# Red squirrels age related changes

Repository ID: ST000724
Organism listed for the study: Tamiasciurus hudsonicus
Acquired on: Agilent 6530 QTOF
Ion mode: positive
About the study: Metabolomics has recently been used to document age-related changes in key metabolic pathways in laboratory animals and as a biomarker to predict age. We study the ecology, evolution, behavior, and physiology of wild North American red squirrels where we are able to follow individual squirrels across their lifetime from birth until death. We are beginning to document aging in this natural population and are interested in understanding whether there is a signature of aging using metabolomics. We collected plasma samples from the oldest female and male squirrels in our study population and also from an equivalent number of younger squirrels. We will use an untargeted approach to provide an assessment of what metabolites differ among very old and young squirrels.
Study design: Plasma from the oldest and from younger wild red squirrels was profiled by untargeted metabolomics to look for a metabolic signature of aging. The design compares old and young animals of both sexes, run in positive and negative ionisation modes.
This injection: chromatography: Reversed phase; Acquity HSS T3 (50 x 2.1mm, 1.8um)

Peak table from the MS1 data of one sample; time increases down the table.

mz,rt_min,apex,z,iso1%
557.456,21.59,3.2e3,-,-
401.195,21.60,5.2e3,-,-
301.212,21.61,6.6e3,-,-
518.324,21.63,8.3e3,-,-
551.192,21.63,5.9e3,-,-
344.229,21.63,5.1e3,-,-
529.210,21.63,3.1e3,1,37
401.286,21.64,8.3e3,-,-
472.277,21.64,5.7e3,-,-
540.317,21.64,4.2e3,-,-
449.290,21.64,3.9e3,-,-
253.632,21.64,2.1e4,2,26
163.040,21.64,3.7e3,-,-
938.573,21.64,3.3e3,1,58
548.250,21.64,3.3e3,-,-
361.236,21.67,9.5e3,1,25
416.316,21.67,4.3e3,-,-
542.324,21.68,1.5e4,1,31
564.308,21.69,7.9e3,1,36
445.312,21.69,8.7e3,1,26
255.232,21.69,5.0e3,-,-
295.226,21.70,2.3e4,1,19
322.271,21.70,9.3e3,-,-
397.239,21.70,3.7e3,-,-
277.216,21.71,9.8e3,1,21
351.186,21.71,5.4e3,-,-
313.237,21.71,5.3e3,-,-
337.235,21.71,4.0e3,-,-
309.240,21.72,4.3e3,-,-
286.226,21.72,3.1e3,-,-
516.306,21.73,1.8e4,-,-
293.210,21.73,4.9e3,-,-
266.638,21.74,3.6e3,-,-
405.262,21.74,1.0e4,-,-
551.194,21.74,9.3e3,1,36
489.338,21.74,6.7e3,-,-
529.208,21.75,4.8e3,1,38
345.234,21.76,1.1e4,1,16
315.194,21.76,7.6e3,1,20
429.297,21.77,6.5e3,1,31
484.324,21.77,6.1e3,1,39
487.305,21.77,3.7e3,1,35
305.243,21.78,7.8e3,1,18
533.365,21.78,5.4e3,1,35
282.278,21.78,3.8e3,-,-
360.196,21.78,3.4e3,-,-
287.222,21.79,8.3e3,1,24
297.242,21.79,7.7e3,-,-
320.230,21.79,6.5e3,-,-
511.328,21.79,4.9e3,-,-
368.229,21.79,2.3e4,-,-
111.117,21.79,1.6e4,1,9
449.288,21.80,9.2e3,1,34
278.640,21.80,5.6e3,-,-
410.327,21.81,6.7e3,-,-
807.574,21.81,5.8e3,1,63
383.199,21.81,4.2e3,1,28
339.264,21.81,3.5e3,-,-
577.393,21.81,3.2e3,1,37
369.382,21.82,1.0e4,1,27
455.325,21.82,9.3e3,1,32
735.516,21.82,6.3e3,1,47
437.324,21.82,3.4e3,-,-
438.311,21.82,3.2e3,-,-
477.317,21.83,1.6e4,1,33
402.240,21.83,5.8e3,-,-
685.440,21.83,5.8e3,1,48
290.640,21.84,1.1e4,2,31
365.210,21.84,9.5e3,1,28
360.203,21.84,3.2e3,-,-
394.325,21.84,3.2e3,-,-
709.440,21.84,3.1e3,1,52
280.159,21.84,1.3e4,-,-
339.160,21.84,1.2e4,1,21
493.314,21.84,9.5e3,-,-
476.281,21.84,6.1e3,-,-
239.134,21.84,5.8e3,1,19
296.132,21.84,3.6e3,-,-
439.309,21.84,3.5e3,-,-
385.377,21.84,3.1e3,-,-
257.226,21.85,1.1e4,1,19
459.240,21.85,6.6e3,-,-
307.229,21.85,3.8e3,-,-
361.235,21.85,3.3e3,-,-
285.138,21.85,3.2e3,-,-
500.279,21.86,8.8e3,-,-
347.220,21.86,8.5e3,1,26
512.336,21.86,4.0e3,-,-
505.343,21.87,7.0e3,-,-
286.233,21.87,4.2e3,-,-
158.999,21.87,3.6e3,-,-
482.324,21.88,1.5e4,-,-
504.310,21.88,8.7e3,-,-
537.339,21.88,8.4e3,1,41
299.258,21.88,5.1e3,1,22
283.231,21.88,4.5e3,-,-
281.246,21.89,1.1e4,-,-
426.756,21.89,4.8e3,-,-
425.216,21.90,7.5e3,-,-
513.302,21.90,5.7e3,2,54
274.626,21.90,3.9e3,-,-
581.369,21.91,6.1e3,1,38
275.627,21.91,5.1e3,-,-
574.269,21.91,3.7e3,1,41
399.263,21.91,3.4e3,-,-
337.235,21.93,7.5e3,-,-
452.283,21.93,4.8e3,-,-
255.231,21.93,4.0e3,1,23
429.267,21.93,3.2e3,1,35
295.225,21.94,7.8e3,-,-
625.394,21.94,4.7e3,1,39
417.751,21.94,3.7e3,-,-
359.193,21.94,1.8e4,1,24
267.211,21.94,1.4e4,1,22
377.166,21.94,7.4e3,1,23
373.236,21.94,6.3e3,-,-
325.216,21.94,6.2e3,1,32
167.016,21.94,4.8e3,-,-
605.457,21.94,4.3e3,-,-
501.329,21.94,3.7e3,-,-
437.325,21.94,3.7e3,-,-
551.338,21.94,3.7e3,-,-
504.320,21.94,3.4e3,-,-
679.422,21.94,3.4e3,1,49
685.436,21.94,3.2e3,-,-
357.159,21.94,3.2e3,-,-
291.221,21.95,5.2e3,-,-
455.330,21.95,5.1e3,-,-
353.268,21.95,4.5e3,-,-
328.246,21.95,3.5e3,-,-
453.299,21.96,2.2e4,1,23
331.229,21.96,8.2e3,-,-
454.302,21.96,6.7e3,-,-
393.230,21.96,4.3e3,-,-
349.241,21.96,4.1e3,-,-
385.220,21.96,3.9e3,-,-
669.418,21.96,3.7e3,-,-
454.384,21.97,5.5e3,-,-
392.313,21.97,4.7e3,-,-
297.241,21.98,1.1e4,1,22
279.230,21.98,6.9e3,-,-
361.219,21.98,6.2e3,-,-
395.276,21.98,4.9e3,-,-
443.299,21.98,3.2e3,-,-
341.265,21.99,9.5e3,-,-
505.348,21.99,9.3e3,1,34
287.633,22.00,7.2e3,2,37
600.280,22.00,6.2e3,-,-
270.279,22.00,4.5e3,-,-
539.312,22.01,1.5e4,2,55
288.634,22.01,1.3e4,2,30
397.308,22.01,6.1e3,1,25
604.292,22.01,5.5e3,1,45
289.633,22.01,5.4e3,2,53
558.297,22.01,5.3e3,1,59
801.983,22.01,5.3e3,2,77
548.301,22.01,4.8e3,2,58
415.318,22.01,4.7e3,1,39
487.323,22.01,4.5e3,1,40
610.306,22.01,3.7e3,1,32
798.974,22.01,3.7e3,2,104
371.277,22.03,1.1e4,1,24
509.336,22.03,1.0e4,1,37
551.316,22.03,6.7e3,-,-
551.810,22.03,3.6e3,-,-
260.639,22.04,1.3e4,2,31
500.279,22.04,8.6e3,-,-
300.634,22.04,5.6e3,-,-
531.336,22.04,5.1e3,-,-
532.322,22.04,3.7e3,-,-
563.312,22.04,3.1e3,2,54
341.210,22.04,1.2e4,1,24
382.273,22.04,9.5e3,1,27
590.322,22.05,1.9e4,1,37
303.648,22.05,4.2e3,-,-
258.624,22.05,3.7e3,-,-
385.292,22.06,2.2e4,1,22
503.305,22.06,1.6e4,-,-
415.305,22.06,1.4e4,-,-
524.280,22.06,1.3e4,1,37
270.623,22.06,6.7e3,2,34
327.239,22.06,6.6e3,-,-
454.334,22.06,4.8e3,-,-
526.295,22.07,1.9e4,-,-
367.228,22.07,7.6e3,-,-
527.305,22.07,6.2e3,-,-
457.297,22.07,3.4e3,1,39
530.325,22.07,3.2e3,-,-
143.959,22.08,2.4e4,-,-
99.969,22.08,8.1e3,-,-
508.349,22.09,4.8e3,-,-
507.358,22.09,4.8e3,-,-
371.267,22.09,4.5e3,-,-
239.150,22.09,3.3e3,-,-
184.985,22.09,2.1e4,1,9
459.325,22.09,1.4e4,1,30
337.235,22.09,1.3e4,-,-
369.238,22.09,1.2e4,-,-
424.363,22.09,9.1e3,1,27
407.334,22.09,7.1e3,1,28
140.994,22.09,6.9e3,-,-
116.986,22.09,5.5e3,-,-
329.250,22.09,4.8e3,-,-
142.989,22.09,3.3e3,-,-
101.965,22.09,3.3e3,-,-
245.160,22.09,3.3e3,-,-
281.247,22.10,2.0e4,1,21
145.954,22.10,9.8e3,-,-
315.232,22.10,9.4e3,1,23
387.252,22.10,8.2e3,-,-
299.259,22.10,8.2e3,1,24
375.252,22.10,3.8e3,-,-
439.321,22.10,3.6e3,-,-
468.389,22.11,2.1e4,1,31
451.363,22.11,1.1e4,1,27
359.222,22.11,7.4e3,-,-
512.416,22.12,1.6e4,1,32
104.107,22.12,5.9e3,-,-
604.292,22.12,5.7e3,1,42
287.133,22.12,4.5e3,-,-
610.314,22.12,3.4e3,-,-
548.301,22.13,2.1e4,2,63
288.634,22.13,2.0e4,2,35
801.985,22.13,1.1e4,2,98
287.633,22.13,1.0e4,2,32
289.633,22.13,1.0e4,-,-
558.296,22.13,6.7e3,2,35
547.800,22.13,5.4e3,-,-
549.798,22.13,5.4e3,-,-
550.801,22.13,3.3e3,-,-
623.440,22.13,3.1e3,1,46
798.976,22.14,2.3e4,2,98
810.975,22.14,1.5e4,2,92
807.963,22.14,8.3e3,2,84
559.297,22.14,6.2e3,2,52
813.982,22.14,5.7e3,2,92
546.796,22.14,5.5e3,-,-
806.964,22.14,4.0e3,-,-
818.961,22.14,3.4e3,2,81
560.298,22.14,1.1e4,2,58
563.318,22.14,7.2e3,-,-
822.975,22.14,6.9e3,2,96
819.962,22.14,6.1e3,2,87
563.313,22.15,9.8e3,2,55
591.402,22.15,5.1e3,-,-
556.442,22.15,5.0e3,1,44
300.631,22.15,4.1e3,-,-
561.796,22.15,3.6e3,1,48
561.397,22.16,2.3e4,1,31
590.322,22.16,1.7e4,1,36
291.647,22.16,1.6e4,2,30
444.738,22.16,1.1e4,2,48
456.736,22.16,4.5e3,-,-
300.635,22.16,3.7e3,-,-
149.023,22.17,2.3e4,-,-
500.277,22.17,1.7e4,1,26
231.101,22.17,1.4e4,1,15
167.033,22.17,1.2e4,-,-
605.422,22.17,7.9e3,1,38
433.115,22.17,5.4e3,-,-
144.019,22.17,4.5e3,-,-
376.249,22.17,4.0e3,-,-
369.148,22.17,3.1e3,-,-
973.626,22.18,1.3e4,1,58
269.247,22.18,8.5e3,1,20
786.976,22.18,7.6e3,2,82
433.119,22.18,4.3e3,-,-
506.296,22.18,4.2e3,-,-
774.978,22.19,8.5e3,2,75
432.740,22.19,8.0e3,-,-
309.240,22.19,7.8e3,1,22
777.979,22.19,7.3e3,2,90
536.299,22.19,7.3e3,2,61
184.073,22.19,5.5e3,-,-
535.300,22.19,3.9e3,-,-
783.966,22.19,3.4e3,2,66
570.353,22.19,1.2e4,1,31
765.980,22.19,1.0e4,1,45
762.978,22.19,9.6e3,2,91
525.295,22.19,7.5e3,2,43
280.154,22.19,6.0e3,-,-
524.800,22.19,5.5e3,-,-
534.298,22.19,5.3e3,2,39
275.635,22.19,4.4e3,-,-
277.631,22.19,4.2e3,-,-
649.450,22.19,3.3e3,-,-
268.148,22.20,1.7e4,2,24
276.634,22.20,7.8e3,-,-
297.149,22.20,7.1e3,2,31
294.251,22.20,7.0e3,-,-
240.099,22.20,5.3e3,-,-
592.338,22.20,3.8e3,-,-
454.293,22.21,1.4e4,1,25
528.314,22.21,6.5e3,-,-
325.237,22.21,6.3e3,-,-
580.297,22.21,4.8e3,1,55
476.279,22.21,3.9e3,-,-
663.423,22.21,3.5e3,1,47
956.653,22.21,3.4e3,-,-
463.314,22.22,8.5e3,-,-
323.255,22.23,2.1e4,1,23
184.985,22.23,1.9e4,-,-
507.333,22.23,1.2e4,-,-
695.405,22.23,1.1e4,1,53
283.263,22.23,9.9e3,-,-
140.994,22.23,7.0e3,-,-
297.240,22.23,5.9e3,-,-
292.653,22.23,4.5e3,-,-
576.285,22.23,3.6e3,1,48
687.413,22.23,3.6e3,-,-
186.981,22.24,8.3e3,-,-
461.323,22.24,7.6e3,1,31
448.730,22.24,6.5e3,-,-
733.418,22.24,5.6e3,1,53
480.343,22.24,4.4e3,-,-
686.419,22.24,3.8e3,-,-
447.125,22.24,1.5e4,1,24
551.356,22.24,1.3e4,1,36
465.099,22.24,1.2e4,1,26
409.241,22.24,1.1e4,-,-
270.020,22.24,8.7e3,-,-
401.130,22.24,8.0e3,-,-
273.029,22.24,6.0e3,-,-
809.289,22.24,5.5e3,-,-
116.986,22.24,4.5e3,-,-
330.021,22.24,3.4e3,-,-
403.246,22.24,3.3e3,-,-
436.262,22.25,2.0e4,1,31
74.097,22.25,1.4e4,-,-
394.214,22.25,1.1e4,-,-
71.086,22.25,5.2e3,-,-
422.246,22.25,3.6e3,-,-
477.341,22.25,3.4e3,-,-
463.097,22.25,3.4e3,-,-
693.396,22.25,3.3e3,-,-
101.965,22.25,3.2e3,-,-
671.408,22.25,3.2e3,-,-
719.405,22.26,1.5e4,1,50
595.381,22.26,1.3e4,1,35
487.339,22.26,1.0e4,1,35
145.955,22.26,9.7e3,-,-
141.959,22.26,9.4e3,-,-
371.256,22.26,9.3e3,1,27
485.325,22.26,9.1e3,1,35
505.348,22.26,8.5e3,1,30
99.969,22.26,8.2e3,-,-
305.249,22.26,7.5e3,-,-
531.359,22.26,5.3e3,1,35
590.420,22.26,3.6e3,-,-
447.338,22.26,3.5e3,-,-
345.241,22.26,3.4e3,-,-
639.407,22.27,1.4e4,1,38
337.208,22.27,1.4e4,-,-
341.257,22.27,1.3e4,1,24
317.247,22.27,1.2e4,1,26
396.206,22.27,9.2e3,-,-
263.236,22.27,9.0e3,-,-
503.333,22.27,7.4e3,-,-
313.273,22.27,6.7e3,-,-
389.268,22.27,5.8e3,-,-
504.325,22.27,4.5e3,-,-
340.284,22.27,4.3e3,-,-
375.250,22.27,4.1e3,-,-
397.230,22.27,3.9e3,-,-
634.451,22.27,3.5e3,-,-
416.772,22.28,1.7e4,2,46
592.337,22.28,1.2e4,1,42
727.460,22.28,8.6e3,1,51
765.986,22.29,1.7e4,2,91
771.477,22.29,9.4e3,-,-
523.801,22.29,6.5e3,-,-
522.800,22.29,6.4e3,-,-
277.137,22.29,5.0e3,-,-
815.513,22.29,3.7e3,-,-
771.965,22.29,1.5e4,2,98
773.468,22.29,7.3e3,2,56
478.331,22.31,6.7e3,1,37
949.628,22.33,1.8e4,1,55
971.608,22.34,6.4e3,1,54
297.147,22.34,1.3e4,2,39
787.983,22.34,7.7e3,2,90
476.276,22.34,7.1e3,-,-
277.632,22.34,6.8e3,-,-
275.635,22.34,6.5e3,2,32
796.967,22.34,4.9e3,2,75
523.797,22.34,4.6e3,-,-
775.983,22.34,3.9e3,2,104
494.293,22.34,3.5e3,-,-
975.641,22.34,3.3e3,1,57
276.634,22.35,1.7e4,-,-
540.320,22.35,1.5e4,2,64
549.319,22.35,7.0e3,-,-
298.146,22.35,5.3e3,2,39
790.990,22.35,3.9e3,2,85
301.641,22.35,3.7e3,-,-
598.266,22.35,3.4e3,1,35
296.148,22.35,3.4e3,-,-
549.808,22.35,3.3e3,-,-
292.654,22.36,1.4e4,-,-
504.312,22.36,1.1e4,-,-
